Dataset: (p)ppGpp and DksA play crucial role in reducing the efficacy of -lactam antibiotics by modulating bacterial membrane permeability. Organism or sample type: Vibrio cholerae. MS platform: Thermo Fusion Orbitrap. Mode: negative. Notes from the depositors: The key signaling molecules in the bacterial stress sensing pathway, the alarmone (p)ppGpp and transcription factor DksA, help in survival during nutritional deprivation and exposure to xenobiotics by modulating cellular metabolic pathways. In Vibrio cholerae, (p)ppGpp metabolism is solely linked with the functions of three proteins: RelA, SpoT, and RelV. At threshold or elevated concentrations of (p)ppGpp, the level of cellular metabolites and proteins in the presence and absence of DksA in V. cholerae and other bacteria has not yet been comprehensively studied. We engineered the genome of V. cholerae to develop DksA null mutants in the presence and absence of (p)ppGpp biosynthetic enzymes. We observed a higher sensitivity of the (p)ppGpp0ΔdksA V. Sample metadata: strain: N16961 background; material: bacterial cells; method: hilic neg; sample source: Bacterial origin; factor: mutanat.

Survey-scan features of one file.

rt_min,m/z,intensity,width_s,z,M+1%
9.73,450.8386,1.6e4,349,-,-
9.73,326.1879,5.2e3,90,-,-
9.76,368.8931,1.5e4,548,-,-
9.76,180.8399,9.2e3,48,-,-
9.76,428.8568,8.1e3,223,-,-
9.79,161.0454,1.4e4,670,-,-
9.79,564.7899,1.0e4,222,-,-
9.79,205.1598,7.3e3,193,-,-
9.82,240.7983,5.2e3,250,-,-
9.82,584.7926,5.2e3,32,-,-
9.82,630.8191,5.1e3,11,-,-
9.85,248.8115,1.0e4,101,-,-
9.85,378.8645,5.1e3,19,-,-
9.88,524.7716,7.1e3,21,-,-
9.88,550.7955,5.5e3,12,-,-
9.88,348.7863,4.9e3,58,-,-
9.91,127.0011,4.5e4,7,-,-
9.91,114.0559,6.3e3,51,-,-
9.91,622.7493,5.4e3,177,-,-
9.91,588.7510,5.0e3,21,-,-
9.94,254.8907,6.1e3,321,-,-
9.97,180.8399,9.0e3,18,-,-
9.97,71.0136,8.7e3,218,-,-
9.97,155.0461,5.4e3,117,-,-
9.97,346.9283,5.1e3,99,-,-
10.00,165.0192,2.3e4,776,-,-
10.06,132.0202,4.9e3,152,-,-
10.09,183.1026,6.8e3,434,-,-
10.12,202.9605,5.1e3,62,-,-
10.15,93.0092,7.3e3,474,-,-
10.15,90.9357,6.7e3,216,-,-
10.18,161.9445,6.0e3,66,-,-
10.18,132.0566,4.7e3,21,-,-
10.21,125.8996,5.6e3,82,-,-
10.21,670.8375,5.3e3,76,-,-
10.24,133.0141,4.0e4,16,-,-
10.24,466.8702,9.6e3,261,-,-
10.24,408.9464,4.8e3,41,-,-
10.24,304.8562,4.7e3,55,-,-
10.27,89.0242,5.8e4,152,-,-
10.30,127.0011,4.2e4,92,-,-
10.30,566.7694,5.5e3,44,-,-
10.30,502.7897,5.5e3,101,-,-
10.30,384.7838,5.4e3,110,-,-
10.30,134.0358,5.3e3,80,-,-
10.30,123.0198,5.0e3,18,-,-
10.32,98.9667,5.1e4,30,-,-
10.32,297.1532,1.6e4,397,-,-
10.32,180.8399,7.3e3,25,-,-
10.32,136.9226,5.6e3,319,-,-
10.32,320.7469,5.0e3,115,-,-
10.32,230.8455,4.7e3,9,-,-
10.35,96.9599,5.3e3,124,-,-
10.41,648.7906,5.6e3,78,-,-
10.44,115.0399,3.9e4,21,-,-
10.44,110.8999,5.1e3,193,-,-
10.47,133.0141,3.7e4,149,-,-
10.47,144.1110,3.5e4,281,-,-
10.47,296.9013,1.4e4,442,-,-
10.47,572.8605,1.2e4,28,-,-
10.47,686.7279,5.3e3,9,-,-
10.50,154.9472,5.6e3,269,-,-
10.53,134.0471,3.7e4,76,-,-
10.53,344.8487,9.0e3,268,-,-
10.53,588.7511,5.8e3,185,-,-
10.53,140.0352,5.1e3,282,-,-
10.56,420.7213,6.7e3,39,-,-
10.56,392.7970,6.0e3,126,-,-
10.59,490.8316,4.8e3,9,-,-
10.62,311.1689,3.3e4,353,-,-
10.62,180.0877,6.5e3,232,-,-
10.65,108.9018,5.9e4,228,-,-
10.65,157.1233,3.2e4,83,-,-
10.65,220.8873,7.0e3,76,-,-
10.65,336.7782,6.4e3,126,-,-
10.65,117.9547,5.1e3,48,-,-
10.65,630.8196,5.0e3,44,-,-
10.68,141.0556,5.7e3,117,-,-
10.68,330.8981,5.7e3,58,-,-
10.68,211.1340,5.1e3,21,-,-
10.68,352.9971,5.0e3,59,-,-
10.68,178.0621,4.8e3,18,-,-
10.71,139.0511,4.6e3,51,-,-
10.74,328.8228,7.8e3,143,-,-
10.74,119.0249,7.1e3,299,-,-
10.74,314.9058,5.6e3,35,-,-
10.74,120.9276,5.5e3,491,-,-
10.77,115.0399,4.0e4,21,-,-
10.77,444.8232,6.6e3,513,-,-
10.77,522.7794,5.1e3,41,-,-
10.80,143.9784,5.7e3,64,-,-
10.80,526.8342,5.1e3,87,-,-
10.80,354.8201,5.0e3,41,-,-
10.80,164.0208,4.6e3,128,-,-
10.83,80.9166,5.9e3,128,-,-
10.83,257.2398,4.8e3,129,-,-
10.89,326.8252,1.3e4,391,-,-
10.89,506.8054,6.7e3,112,-,-
10.89,418.7240,5.1e3,124,-,-
10.91,115.0399,3.8e4,23,-,-
10.94,135.0310,7.2e3,43,-,-
10.94,458.9095,4.6e3,145,-,-
10.97,98.9667,5.5e4,57,-,-
10.97,346.8460,7.5e3,140,-,-
10.97,215.0328,5.0e3,200,-,-
11.00,129.0555,3.5e4,14,-,-
11.00,107.0249,7.3e3,394,-,-
11.00,123.0198,5.1e3,62,-,-
11.03,143.0712,3.9e4,110,-,-
11.03,452.8932,5.4e3,23,-,-
11.03,162.9398,5.3e3,75,-,-
11.06,506.7480,6.7e3,133,-,-
11.06,120.0565,5.1e3,214,-,-
11.06,304.8562,4.6e3,69,-,-
11.09,94.0296,5.5e3,92,-,-
11.12,394.8595,1.3e4,574,-,-
11.24,180.8400,8.5e3,110,-,-
11.24,384.7839,4.8e3,41,-,-
11.27,470.7898,4.8e3,9,-,-
11.27,238.8011,4.8e3,64,-,-
11.27,600.7023,4.6e3,12,-,-
11.30,402.7555,6.0e3,28,-,-
11.30,492.7715,4.8e3,16,-,-
11.33,352.2132,4.7e3,131,-,-
11.39,134.0471,3.6e4,73,-,-
11.39,153.0304,6.2e3,489,-,-
11.42,530.7926,4.7e3,48,-,-
11.42,638.7226,4.7e3,28,-,-
11.45,352.8677,4.9e3,236,-,-
11.48,123.9019,1.0e4,441,-,-
11.48,134.0358,5.6e3,206,-,-
11.51,148.0515,7.0e3,53,-,-
11.54,265.1481,5.8e3,144,-,-
11.54,410.8262,4.8e3,94,-,-
11.57,98.9667,5.1e4,12,-,-
11.57,392.7970,5.5e3,55,-,-
11.57,522.7794,5.4e3,55,-,-
11.57,125.8996,4.8e3,51,-,-
11.60,446.7635,5.8e3,76,-,-
11.63,115.0399,3.9e4,104,-,-
11.63,566.7876,7.6e3,27,-,-
11.63,468.7922,6.4e3,177,-,-
11.65,129.0556,4.1e4,37,-,-
11.65,151.0399,6.3e3,253,-,-
11.65,326.1878,5.4e3,83,-,-
11.68,400.7579,4.7e3,73,-,-
11.71,117.9546,5.0e3,28,-,-
11.71,136.9414,4.8e3,216,-,-
11.71,298.8806,4.6e3,83,-,-
11.74,82.0296,5.6e3,165,-,-
11.74,348.7862,5.5e3,99,-,-
11.80,157.1233,2.9e4,300,-,-
11.83,89.0242,5.8e4,30,-,-
11.83,98.9667,5.0e4,62,-,-
11.83,588.8345,7.6e3,153,-,-
11.83,346.9284,5.4e3,23,-,-
11.83,670.8374,5.0e3,37,-,-
11.86,662.7673,5.8e3,71,-,-
11.86,518.6982,5.1e3,11,-,-
11.92,492.8367,7.0e3,90,-,-
11.95,490.7739,5.8e3,259,-,-
11.95,134.9444,5.6e3,34,-,-
11.95,102.9566,5.5e3,83,-,-
11.95,372.8312,4.8e3,269,-,-
11.98,354.8201,5.2e3,94,-,-
11.98,412.8828,4.9e3,16,-,-
12.04,173.0819,4.7e3,46,-,-
12.07,624.7465,5.7e3,92,-,-
12.10,408.7710,6.8e3,51,-,-
12.10,155.0713,6.5e3,269,-,-
12.13,312.9269,5.0e3,128,-,-
12.13,133.9496,4.7e3,66,-,-
12.16,392.8803,2.9e4,702,-,-
12.16,556.8864,5.7e3,23,-,-
12.16,138.0308,5.2e3,18,-,-
12.16,143.0349,4.7e3,21,-,-
12.19,416.8413,6.0e3,58,-,-
12.19,378.9045,4.7e3,122,-,-
12.19,144.0746,4.6e3,25,-,-
12.22,127.0011,3.9e4,62,-,-
12.22,187.0975,7.8e3,105,-,-
12.22,312.8487,4.9e3,129,-,-
12.22,111.0450,4.6e3,23,-,-
12.27,143.9784,4.6e3,19,-,-
12.30,129.0556,3.8e4,50,-,-
12.30,404.8123,4.9e3,58,-,-
12.33,164.0208,4.7e3,37,-,-
12.33,410.8262,4.6e3,39,-,-
12.36,320.7469,5.5e3,117,-,-
12.36,157.0517,4.8e3,48,-,-
12.42,262.8456,1.2e4,495,-,-
12.42,524.7716,6.9e3,78,-,-
12.42,99.0198,4.9e3,78,-,-
12.42,238.8011,4.8e3,18,-,-
12.42,125.9000,4.7e3,25,-,-
12.45,532.8419,5.1e3,193,-,-
12.48,108.0202,6.4e3,458,-,-
12.48,148.0515,6.0e3,30,-,-
12.48,426.8008,4.7e3,14,-,-
12.51,338.7754,5.9e3,163,-,-
12.54,400.7579,5.8e3,73,-,-
12.54,434.8647,4.7e3,105,-,-
12.57,143.0712,3.9e4,90,-,-
12.57,402.7556,6.0e3,58,-,-
12.57,622.7495,5.5e3,53,-,-
12.57,530.8499,5.0e3,204,-,-
12.57,664.7469,4.6e3,12,-,-
12.60,135.0311,7.1e3,78,-,-
12.60,232.9791,5.1e3,229,-,-
12.60,352.9970,4.7e3,28,-,-
12.60,167.0713,4.6e3,34,-,-
12.63,322.7441,6.7e3,332,-,-
12.66,134.0471,3.6e4,76,-,-
12.66,127.0011,3.4e4,12,-,-
12.66,670.8376,5.2e3,207,-,-
12.66,143.9784,4.8e3,28,-,-
12.66,159.0661,4.7e3,16,-,-
12.72,116.9723,5.5e4,80,-,-
12.72,136.9414,4.9e3,244,-,-
12.72,346.9284,4.8e3,46,-,-
12.72,590.8326,4.7e3,25,-,-
12.75,202.0288,5.4e3,427,-,-
12.75,352.8677,5.3e3,52,-,-
12.75,324.9821,5.2e3,28,-,-
12.78,490.8574,1.2e4,306,-,-
12.78,648.7907,4.9e3,90,-,-
12.78,604.7827,4.9e3,32,-,-
12.78,257.2399,4.7e3,74,-,-
12.81,127.0011,3.9e4,18,-,-
12.81,129.0304,5.6e3,39,-,-
12.84,534.8482,4.9e3,23,-,-
12.87,191.1077,5.5e3,108,-,-
12.87,380.8894,5.1e3,190,-,-
12.92,122.0358,6.6e3,316,-,-
12.95,134.9444,5.2e3,9,-,-
12.98,171.1026,3.8e4,423,-,-
12.98,203.0230,9.7e3,367,-,-
12.98,306.8353,4.7e3,156,-,-
13.01,83.0249,4.0e4,371,-,-
13.04,180.8400,8.5e3,110,-,-
13.10,352.9193,5.3e3,85,-,-
13.13,348.7863,6.1e3,62,-,-
13.13,141.0304,4.9e3,25,-,-
13.19,115.0399,4.1e4,20,-,-
13.19,127.0011,3.6e4,11,-,-
13.19,211.1340,5.1e3,85,-,-
13.19,375.2485,5.0e3,110,-,-
13.22,506.7480,5.4e3,129,-,-
13.22,378.8647,5.3e3,170,-,-
13.22,640.7197,5.2e3,82,-,-
13.22,146.0457,5.0e3,185,-,-
13.22,410.7686,4.7e3,9,-,-
13.25,352.9970,5.3e3,83,-,-
13.28,468.8678,6.1e3,118,-,-
13.28,130.9571,5.8e3,75,-,-
13.28,143.9784,4.9e3,22,-,-
13.31,75.0086,3.3e4,305,-,-
13.31,299.0026,7.0e3,209,-,-
13.31,164.0208,5.3e3,85,-,-
13.34,112.0232,8.9e3,145,-,-
13.34,85.0293,6.1e3,30,-,-
13.37,294.9032,4.9e4,748,1,9
13.37,157.0869,4.0e4,209,-,-
13.37,127.0011,3.7e4,85,-,-
13.37,223.0200,5.0e3,19,-,-
13.37,215.0328,4.9e3,59,-,-
13.40,115.0399,4.1e4,35,-,-
13.43,98.9667,5.1e4,53,-,-
13.43,97.0406,1.2e4,165,-,-
13.43,112.0402,6.0e3,351,-,-
13.46,139.0512,5.6e3,256,-,-
13.46,648.7907,5.5e3,90,-,-
13.46,121.0405,5.2e3,108,-,-
13.49,370.8907,7.1e3,97,-,-
13.49,123.0198,6.5e3,88,-,-
13.49,662.7669,5.5e3,48,-,-
13.49,167.0713,5.2e3,37,-,-
13.49,426.8778,4.6e3,20,-,-
13.52,135.8947,5.1e3,19,-,-
13.55,136.0515,7.0e3,78,-,-
13.58,646.7933,7.5e3,325,-,-
13.58,624.7465,5.6e3,91,-,-
13.61,394.8784,1.1e4,159,-,-
13.64,138.0307,4.9e3,85,-,-
13.67,402.7555,5.1e3,37,-,-
13.70,336.8880,5.5e3,228,-,-
13.70,590.8138,5.5e3,16,-,-
13.70,132.0202,4.6e3,85,-,-
13.73,185.1183,1.7e4,732,-,-
13.76,116.9723,5.5e4,38,-,-
13.79,125.0355,1.5e4,419,-,-
13.79,408.7710,5.3e3,250,-,-
13.79,312.8487,5.2e3,65,-,-
13.81,94.0296,5.2e3,61,-,-
13.84,72.0089,4.9e3,34,-,-
13.87,180.0877,5.7e3,62,-,-
13.87,514.8185,5.4e3,46,-,-
13.87,143.9913,4.9e3,164,-,-
13.93,424.8024,1.1e4,101,-,-
13.93,143.9784,5.3e3,35,-,-
13.93,215.0328,4.7e3,63,-,-
13.96,312.9268,5.4e3,34,-,-
13.99,201.0255,5.9e4,430,-,-
14.08,144.0664,5.8e3,305,-,-
14.11,129.0556,4.4e4,95,-,-
14.11,370.8334,1.7e4,734,-,-
14.11,664.7647,4.8e3,19,-,-
14.13,143.0712,4.2e4,111,-,-
14.13,134.0471,3.7e4,106,-,-
14.13,142.0508,1.0e4,186,-,-
14.13,135.0310,6.5e3,63,-,-
14.13,173.1182,6.3e3,130,-,-
14.16,115.0399,4.2e4,28,-,-
14.19,622.7494,4.6e3,109,-,-
14.22,159.1025,1.1e4,95,-,-
14.22,223.0201,4.9e3,12,-,-
14.25,272.9697,6.1e3,207,-,-
14.28,108.9018,5.9e4,87,-,-
14.28,116.9723,5.0e4,14,-,-
14.31,98.0246,3.3e4,117,-,-
14.31,312.9269,5.0e3,197,-,-
14.42,115.0399,3.8e4,12,-,-
14.42,241.1810,7.0e3,120,-,-
14.42,194.9556,5.4e3,442,-,-
14.42,129.0192,5.3e3,288,-,-
14.42,522.7794,4.9e3,131,-,-
14.48,140.0352,6.5e3,97,-,-
14.48,221.0668,5.7e3,35,-,-
14.51,375.2486,5.3e3,84,-,-
14.51,164.0208,5.2e3,132,-,-
14.54,116.9723,4.8e4,11,-,-
14.54,134.9444,5.1e3,25,-,-
14.54,348.7863,4.9e3,86,-,-
14.54,486.8900,4.7e3,25,-,-
14.57,326.1108,5.9e3,163,-,-
14.57,506.7479,5.0e3,145,-,-
14.57,322.7441,4.8e3,30,-,-
14.60,213.1497,6.9e3,212,-,-
14.60,404.8123,4.6e3,83,-,-
14.63,110.8991,3.3e4,7,-,-
14.63,640.7203,5.1e3,70,-,-
14.66,116.9723,5.1e4,27,-,-
14.66,115.0399,4.1e4,11,-,-
14.66,157.0869,3.8e4,27,-,-
14.66,143.0712,3.8e4,16,-,-
14.66,362.8201,9.4e3,421,-,-
14.69,129.0556,4.1e4,27,1,9
14.72,400.7578,5.1e3,106,-,-
14.72,262.9553,4.6e3,65,-,-
14.81,388.9129,7.0e3,115,-,-
14.81,123.0198,5.4e3,90,-,-
14.81,378.9045,4.8e3,157,-,-
14.84,83.0249,3.5e4,141,-,-
14.84,220.1469,2.1e4,116,-,-
14.84,474.8834,1.3e4,348,-,-
14.84,492.8555,6.0e3,76,-,-
14.90,484.8418,6.0e3,161,-,-
14.90,191.1077,5.3e3,51,-,-
14.93,113.0606,5.3e3,143,-,-
14.96,115.0399,4.1e4,39,-,-
14.96,336.9712,4.6e3,83,-,-
14.98,143.0712,3.9e4,18,-,-
14.98,590.8139,5.0e3,21,-,-
14.98,161.9445,4.9e3,11,-,-
14.98,102.0276,4.8e3,95,-,-
15.01,169.0869,6.4e3,19,-,-
15.01,272.9134,5.1e3,150,-,-
15.07,127.0011,3.5e4,41,-,-
15.07,171.0661,7.7e3,35,-,-
15.07,163.0399,6.9e3,65,-,-
15.07,135.0310,6.8e3,35,-,-
15.10,187.0098,7.3e3,32,-,-
15.10,152.0464,5.1e3,223,-,-
15.13,103.0399,8.8e3,424,-,-
15.16,116.9723,5.2e4,23,-,-
15.16,102.0195,1.1e4,235,-,-
15.16,113.0355,9.0e3,174,-,-
15.16,506.8887,7.2e3,106,-,-
15.16,238.8010,5.7e3,42,-,-
15.16,322.7441,5.1e3,63,-,-
15.19,98.9667,5.1e4,111,-,-
15.19,157.0869,3.6e4,19,-,-
15.19,135.0309,6.3e3,9,-,-
15.22,156.0665,4.8e3,76,-,-
15.25,134.0470,3.3e4,11,-,-
15.25,604.7825,5.2e3,25,-,-
15.28,75.0086,4.0e4,111,-,-
15.28,384.8672,1.8e4,635,-,-
15.34,150.0559,4.6e3,11,-,-
15.37,199.1340,1.2e4,566,-,-
15.37,622.7499,5.1e3,19,-,-
15.40,131.0348,8.0e3,30,-,-
15.40,111.0086,5.7e3,225,-,-
15.43,75.0086,3.9e4,9,-,-
15.43,236.9714,6.2e3,284,-,-
15.43,382.8864,5.1e3,55,-,-
15.43,144.0746,4.9e3,41,-,-
15.46,136.9226,6.1e3,135,-,-
15.46,272.8745,4.7e3,21,-,-
15.49,135.0309,6.2e3,19,-,-
